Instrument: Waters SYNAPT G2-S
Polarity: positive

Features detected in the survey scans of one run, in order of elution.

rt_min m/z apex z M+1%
2.19 171.113 3.3e2 - -
2.21 230.049 2.8e2 - -
2.25 124.038 2.7e2 - -
2.27 291.131 2.6e2 - -
2.32 230.051 4.3e2 - -
2.33 355.126 3.5e2 - -
2.34 171.146 3.5e2 - -
2.35 263.053 2.5e2 - -
2.35 291.133 3.0e2 - -
2.42 171.147 3.0e2 - -
2.48 230.048 3.8e2 - -
2.49 245.022 2.6e2 - -
2.55 291.134 3.0e2 - -
2.70 171.147 2.9e2 - -
2.74 291.133 3.1e2 - -
2.76 171.148 2.5e2 - -
2.79 230.049 3.0e2 - -
3.09 171.147 2.6e2 - -
3.12 291.134 4.7e2 - -
3.15 230.050 2.8e2 - -
3.19 171.147 2.8e2 - -
3.21 171.111 4.9e2 - -
3.24 125.106 2.5e2 - -
3.29 230.053 2.9e2 - -
3.31 189.056 2.5e2 - -
3.32 230.050 3.2e2 - -
3.34 171.111 4.1e2 - -
3.35 421.232 2.7e2 - -
3.41 230.050 2.7e2 - -
3.42 194.117 3.8e2 - -
3.47 171.113 4.4e2 - -
3.49 230.051 3.1e2 - -
3.57 124.040 2.6e2 - -
3.59 189.056 2.9e2 - -
3.69 230.049 2.7e2 - -
3.70 279.091 2.7e2 - -
3.70 171.113 2.5e2 - -
3.71 189.054 2.6e2 - -
3.71 291.132 3.2e2 - -
3.75 171.146 2.8e2 - -
